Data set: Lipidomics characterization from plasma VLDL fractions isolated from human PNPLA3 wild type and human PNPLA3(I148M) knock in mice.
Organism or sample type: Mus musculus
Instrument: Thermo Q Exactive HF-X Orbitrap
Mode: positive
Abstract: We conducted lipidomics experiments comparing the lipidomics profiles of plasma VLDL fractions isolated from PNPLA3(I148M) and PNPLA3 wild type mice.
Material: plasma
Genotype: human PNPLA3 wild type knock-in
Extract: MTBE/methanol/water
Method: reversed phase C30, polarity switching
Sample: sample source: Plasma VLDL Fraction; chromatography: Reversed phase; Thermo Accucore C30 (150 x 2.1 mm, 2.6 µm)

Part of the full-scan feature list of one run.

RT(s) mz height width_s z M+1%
955 751.633 1.8e5 23 - -
955 665.600 1.6e5 80 - -
955 1021.833 1.6e5 18 - -
956 709.613 5.4e5 93 - -
956 549.536 3.4e5 145 - -
956 570.548 2.9e5 7 - -
956 726.611 2.6e5 19 - -
956 1008.868 2.5e5 15 - -
956 743.678 1.8e5 13 - -
956 748.523 1.8e5 25 - -
957 745.656 6.1e5 18 1 43
957 299.258 3.3e5 5 - -
957 346.333 3.2e5 6 - -
957 786.689 3.0e5 14 - -
957 740.578 2.0e5 67 - -
957 747.523 1.9e5 22 - -
957 626.515 1.7e5 4 - -
957 723.520 1.6e5 34 - -
957 782.652 1.6e5 4 - -
957 785.689 1.5e5 21 - -
958 338.108 1.9e5 186 - -
959 365.136 5.6e5 293 - -
959 590.552 2.4e5 4 - -
963 578.660 1.8e5 6 - -
965 756.636 1.6e5 5 - -
965 747.570 1.6e5 10 - -
966 541.451 1.5e5 55 - -
967 244.140 1.8e5 140 - -
968 341.193 2.0e5 342 - -
968 798.638 1.8e5 12 - -
968 807.636 1.6e5 8 - -
969 452.358 1.6e5 62 - -
969 343.224 1.5e5 79 - -
969 251.223 1.5e5 51 - -
970 267.157 1.5e5 51 - -
971 859.252 6.8e5 6 1 71
971 587.549 6.8e5 8 1 43
971 885.268 3.7e5 6 1 75
971 903.278 2.8e5 5 1 80
972 565.567 6.5e5 10 1 44
972 207.085 1.9e5 64 - -
972 497.425 1.5e5 20 - -
974 457.277 2.2e5 52 - -
977 255.106 4.3e5 56 - -
978 356.285 1.6e5 62 - -
980 535.502 1.9e5 179 - -
980 309.131 1.5e5 93 - -
981 831.697 1.8e5 8 - -
982 506.513 2.0e5 168 - -
982 215.176 1.6e5 14 - -
984 343.154 1.6e5 66 - -
984 717.563 1.6e5 5 - -
985 780.591 2.1e5 13 - -
985 213.171 1.6e5 61 - -
985 280.176 1.5e5 108 - -
986 846.638 3.7e5 13 1 55
987 830.607 2.1e5 6 - -
988 588.556 2.7e5 11 1 48
988 202.138 1.7e5 109 - -
989 246.101 6.8e5 439 - -
989 606.510 2.0e5 5 - -
989 717.615 1.8e5 59 - -
989 593.512 1.6e5 6 - -
990 215.125 4.4e5 367 - -
991 506.473 3.5e5 15 1 42
991 824.653 2.3e5 14 - -
991 776.617 1.9e5 11 - -
992 874.670 2.1e5 14 - -
995 803.636 4.1e5 13 1 23
997 648.572 3.6e5 9 1 50
998 802.633 7.9e5 12 - -
998 610.519 2.0e5 13 - -
998 425.287 1.9e5 129 - -
998 408.332 1.5e5 74 - -
999 505.510 4.5e5 151 - -
999 840.648 3.1e5 12 1 53
1000 688.640 5.0e5 346 - -
1000 291.254 1.9e5 93 - -
1000 277.069 1.8e5 63 - -
1000 248.124 1.7e5 66 - -
1000 414.270 1.5e5 50 - -
1001 848.654 6.4e5 14 - -
1002 782.607 4.4e5 6 1 43
1003 638.573 2.8e5 6 - -
1003 643.528 1.7e5 4 - -
1004 849.657 3.2e5 14 - -
1005 822.638 2.1e5 11 1 57
1005 245.172 1.7e5 56 - -
1005 209.165 1.5e5 36 - -
1008 295.224 1.5e5 105 - -
1009 748.622 2.5e5 14 1 49
1010 850.667 3.0e5 16 1 56
1011 774.636 4.8e5 13 1 48
1011 311.256 1.5e5 56 - -
1015 204.160 1.6e5 56 - -
1017 780.591 7.2e5 7 1 53
1017 325.162 2.7e5 391 - -
1017 221.176 2.0e5 331 - -
1017 385.293 1.7e5 142 - -
1018 679.576 6.8e5 291 1 46
1018 338.217 1.9e5 239 - -
1018 1008.867 1.8e5 30 - -
1018 522.508 1.6e5 84 - -
1018 287.147 1.6e5 69 - -
1018 390.298 1.6e5 21 - -
1018 249.156 1.6e5 34 - -
1018 381.150 1.6e5 96 - -
1019 725.688 2.5e5 20 1 53
1019 214.050 2.0e5 317 - -
1019 723.520 1.6e5 29 - -
1020 934.271 4.1e5 5 1 60
1020 959.286 3.8e5 5 1 95
1020 933.271 3.1e5 6 - -
1020 977.298 3.1e5 4 - -
1020 223.070 2.5e5 14 - -
1020 743.679 2.5e5 20 - -
1020 785.689 2.4e5 21 - -
1020 979.296 2.4e5 4 - -
1020 1072.942 2.0e5 16 - -
1020 679.635 1.7e5 40 - -
1020 761.684 1.7e5 6 - -
1020 281.172 1.6e5 144 - -
1020 343.154 1.6e5 15 - -
1020 409.255 1.5e5 38 - -
1020 974.301 1.5e5 4 - -
1020 745.656 8.8e5 8 1 50
1020 203.417 5.0e5 10 - -
1020 732.591 4.8e5 8 1 63
1020 786.685 4.6e5 12 - -
1020 203.423 3.7e5 9 - -
1020 747.523 2.7e5 20 1 73
1020 1027.912 2.6e5 5 1 64
1020 751.633 2.5e5 20 - -
1020 744.676 2.5e5 12 - -
1020 203.667 2.4e5 9 - -
1020 203.673 2.0e5 9 - -
1020 859.762 1.7e5 9 - -
1020 903.655 1.7e5 6 - -
1020 1068.943 1.6e5 5 - -
1020 765.720 1.5e5 6 - -
1021 759.673 4.4e5 9 - -
1021 729.660 4.2e5 11 1 52
1021 770.689 3.4e5 13 - -
1021 740.578 2.3e5 44 - -
1021 1042.930 2.1e5 9 - -
1021 875.756 1.9e5 21 - -
1022 760.667 4.1e5 28 - -
1022 705.591 2.4e5 286 - -
1022 365.192 1.7e5 13 - -
1022 309.203 1.7e5 149 - -
1023 210.160 1.9e5 294 - -
1023 224.878 1.5e5 21 - -
1024 323.183 1.7e5 238 - -
1024 224.150 1.5e5 63 - -
1025 577.568 3.2e5 143 1 39
1026 798.720 1.8e5 18 - -
1027 552.478 4.8e5 12 1 40
1027 753.698 2.0e5 6 - -
1028 816.649 8.2e5 19 1 48
1028 729.691 2.8e5 7 1 55
1028 754.695 2.8e5 9 - -
1028 843.767 2.2e5 5 - -
1028 727.683 2.2e5 6 - -
1028 756.591 1.8e5 5 - -
1029 939.849 4.1e5 7 1 62
1029 558.489 3.6e5 11 1 47
1029 713.664 3.2e5 12 1 45
1029 370.355 3.0e5 12 - -
1029 941.860 2.6e5 4 - -
1029 369.351 7.2e5 12 - -
1029 961.832 5.1e5 7 1 74
1029 563.444 4.4e5 10 1 41
1029 252.181 1.7e5 282 - -
1029 623.501 1.5e5 4 - -
1030 323.145 1.7e5 42 - -
1030 744.674 1.6e5 55 - -
1030 919.881 1.5e5 5 - -
1031 832.663 2.4e5 5 1 61
1031 248.124 1.5e5 60 - -
1032 808.622 1.7e5 7 - -
1032 706.594 1.5e5 4 - -
1033 268.140 2.0e5 364 - -
1033 549.485 1.8e5 16 - -
1034 800.653 8.1e5 11 1 43
1035 809.653 6.8e5 11 1 53
1035 686.440 2.3e5 152 - -
1035 282.118 1.5e5 108 - -
1035 766.718 1.6e5 48 - -
1036 293.209 1.5e5 18 - -
1036 266.197 1.5e5 29 - -
1038 513.420 1.8e5 199 - -
1040 758.607 8.4e5 7 1 52
1041 665.600 1.7e5 9 - -
1043 806.648 2.3e5 5 - -
1044 456.420 2.3e5 8 - -
1045 277.069 2.0e5 74 - -
1046 429.319 1.7e5 32 - -
1047 257.136 1.7e5 230 - -
1047 323.219 1.6e5 73 - -
1050 297.203 1.5e5 78 - -
1050 593.599 3.6e5 7 1 49
1050 615.581 3.3e5 7 1 54
1050 309.203 1.5e5 71 - -
1056 276.119 2.8e5 352 - -
1056 827.703 2.7e5 10 1 57
1056 842.664 1.8e5 10 - -
1056 254.161 1.6e5 37 - -
1057 685.436 4.0e5 349 - -
1057 341.266 3.8e5 232 - -
1057 1008.290 3.1e5 4 1 81
1057 1033.305 2.8e5 5 1 83
1057 1051.317 2.4e5 4 1 86
1057 245.172 1.7e5 41 - -
1057 751.633 1.6e5 6 - -
1057 228.146 1.6e5 48 - -
1057 315.123 1.6e5 42 - -
1058 1007.290 2.8e5 5 - -
1058 261.196 1.6e5 11 - -
1059 956.876 2.0e5 5 - -
1060 961.832 9.2e5 7 1 72
1060 939.849 7.6e5 8 1 68
1061 919.881 2.3e5 8 - -
1063 369.350 2.0e5 40 - -
1064 758.570 7.8e5 4 - -
1064 760.583 5.4e5 4 - -
1064 810.601 3.2e5 6 - -
1064 788.616 2.0e5 32 - -
1064 213.171 1.7e5 124 - -
1064 432.281 1.6e5 49 - -
1064 335.219 1.5e5 14 - -
1065 355.282 8.0e5 388 - -
1065 307.249 1.6e5 172 - -
1065 987.846 1.9e5 4 - -
1066 676.603 3.1e5 8 1 52
1066 267.157 1.6e5 55 - -
1069 823.667 2.3e5 9 - -
1070 810.638 2.0e5 4 - -
1071 329.193 2.1e5 338 - -
1071 770.690 1.8e5 49 - -
1071 258.156 1.5e5 25 - -
1072 224.150 1.7e5 64 - -
1074 311.256 1.6e5 89 - -
1075 299.110 4.5e5 344 - -
1075 798.683 3.4e5 6 1 43
1076 665.599 1.6e5 65 - -
1077 1052.947 2.1e5 4 - -
1077 1026.933 1.8e5 5 - -
1077 240.171 1.6e5 33 - -
1078 1055.945 4.8e5 6 1 66
1079 563.534 3.7e5 120 1 43
1079 744.593 2.6e5 5 - -
1079 534.544 1.8e5 122 - -
1080 670.610 6.1e5 5 1 43
1080 630.619 4.3e5 5 1 40
1081 254.161 1.5e5 11 - -
1084 385.293 2.3e5 158 - -
1085 760.623 4.3e5 6 1 40
1087 378.321 1.6e5 21 - -
1087 226.130 1.5e5 77 - -
1088 1125.336 2.3e5 4 1 79
1088 1081.309 1.8e5 4 1 98
1088 1107.323 1.7e5 4 1 107
1089 719.646 4.7e5 8 1 36
1089 311.183 2.0e5 350 - -
1089 697.662 1.9e5 4 - -
1089 654.640 1.7e5 4 - -
1090 714.689 2.9e5 6 - -
1090 283.213 2.1e5 176 - -
1091 644.596 4.4e5 6 1 54
1091 604.603 3.8e5 5 - -
1091 605.600 2.7e5 103 - -
1091 265.202 2.0e5 282 - -
1093 294.939 1.6e5 65 - -
1093 852.685 1.5e5 11 - -
1094 369.351 1.8e5 19 - -
1095 533.541 4.0e5 147 - -
1095 210.180 2.1e5 295 - -
1097 425.287 2.1e5 135 - -
1097 265.132 1.6e5 14 - -
1098 331.209 1.6e5 66 - -
1100 266.148 1.5e5 12 - -
1101 837.683 4.5e5 9 1 53
1103 812.699 7.3e5 6 1 56
1105 288.922 1.6e5 75 - -
1108 751.633 1.5e5 46 - -
1109 1055.945 6.9e5 7 1 77
1109 1052.948 2.7e5 7 1 60
1109 684.613 2.1e5 271 - -
1110 1026.931 3.4e5 5 1 65
1110 1011.918 2.6e5 7 1 73
1110 214.180 1.6e5 110 - -
1110 443.334 3.2e5 374 - -
1112 294.155 1.9e5 305 - -
1114 209.165 1.5e5 79 - -
1115 1156.329 1.7e5 4 1 115
1116 457.277 2.2e5 207 - -
1116 204.160 1.9e5 192 - -
1116 248.187 1.6e5 44 - -
1116 496.385 1.6e5 61 - -
1116 279.157 1.6e5 16 - -
1117 758.570 3.6e5 7 - -
1117 343.224 2.1e5 214 - -
1117 813.686 1.8e5 16 - -
1117 830.714 1.7e5 41 - -
1117 477.478 1.6e5 122 - -
1118 668.656 2.2e5 4 - -
1118 277.069 1.8e5 54 - -
1120 636.630 5.4e5 6 1 58
1120 618.618 1.8e5 4 - -
1120 1017.895 1.6e5 5 - -
1121 870.695 1.7e5 8 - -
1123 207.149 1.5e5 65 - -
1124 679.635 1.8e5 144 - -
1125 378.321 1.5e5 21 - -
1125 392.288 1.5e5 9 - -
1126 356.285 2.0e5 158 - -
1130 283.080 2.6e5 393 - -
1130 829.717 2.2e5 17 - -
1135 339.214 1.6e5 33 - -
1135 888.709 1.6e5 5 - -
1135 964.741 1.7e5 5 1 80
1135 429.319 1.6e5 9 - -
1136 1014.756 2.4e5 5 1 71
1137 751.633 1.8e5 29 - -
1138 760.864 1.7e5 4 - -
1140 399.308 4.5e5 328 - -
1140 986.890 3.1e5 154 - -
1140 341.112 1.6e5 40 - -
1140 215.176 1.5e5 13 - -
1141 409.255 1.6e5 91 - -
1141 338.108 1.5e5 22 - -
1145 665.599 1.7e5 44 - -
1146 672.627 6.0e5 6 1 41
1147 632.634 4.1e5 5 1 64
1149 945.695 4.9e5 6 1 82
1149 864.709 3.6e5 8 1 51
1149 344.176 3.0e5 297 - -
1149 231.120 1.8e5 147 - -
1151 990.756 8.1e5 6 1 77
1151 1040.771 2.8e5 5 1 79
1151 914.725 2.5e5 6 1 49
1151 995.710 2.3e5 4 1 62
1152 1017.895 2.9e5 8 1 82
1152 995.912 2.6e5 6 1 80
1153 369.352 4.4e5 11 1 29
1153 727.565 1.6e5 5 - -
1154 369.298 2.3e5 301 - -
1155 591.565 2.9e5 102 - -
1155 688.521 1.5e5 29 - -
1157 252.145 1.7e5 181 - -
1158 795.629 2.9e5 5 - -
1158 883.693 2.2e5 4 - -
1162 257.172 2.0e5 165 - -
1163 1037.794 5.1e5 5 1 78
1163 413.266 5.0e5 305 - -
1163 921.696 3.2e5 13 1 83
1163 281.122 2.7e5 231 - -
1163 987.685 2.0e5 5 - -
1163 294.939 1.8e5 120 - -
1163 275.147 1.6e5 15 - -
1164 890.724 4.9e5 7 1 79
1164 1021.726 2.6e5 4 1 82
1164 319.284 2.0e5 363 - -
1164 266.197 1.8e5 154 - -
1164 384.347 1.6e5 95 - -
1164 895.680 1.5e5 8 - -
1165 711.569 2.1e5 6 - -
1165 297.167 1.7e5 119 - -
1165 766.718 1.5e5 43 - -
1165 291.254 1.5e5 45 - -
1166 437.194 2.1e5 156 - -
1168 429.319 1.5e5 46 - -
1169 840.708 1.8e5 14 - -
1169 744.674 1.7e5 71 - -
1169 420.332 1.5e5 12 - -
1171 761.672 1.6e5 7 - -
1172 452.358 2.0e5 153 - -
1172 272.186 1.5e5 11 - -
1173 415.303 3.1e5 294 - -
1173 340.332 2.0e5 102 - -
1174 477.478 1.8e5 16 - -
1175 963.684 3.3e5 5 1 83
1175 665.600 2.1e5 23 - -
1175 261.242 1.5e5 64 - -
1176 1064.812 6.8e5 5 - -
1176 408.332 1.7e5 111 - -
1176 689.643 1.6e5 92 - -
1177 1063.810 6.3e5 5 - -
1177 1013.702 2.0e5 5 - -
1177 311.145 1.9e5 92 - -
1177 224.150 1.6e5 91 - -
1178 866.724 7.5e5 11 1 60
1178 871.680 2.3e5 11 - -
1179 266.173 2.3e5 140 - -
1179 248.187 1.8e5 47 - -
1180 1018.786 3.0e5 6 1 71
1180 226.130 1.9e5 96 - -
1180 661.661 1.8e5 32 - -
1180 452.358 1.7e5 23 - -
1180 283.187 1.6e5 295 - -
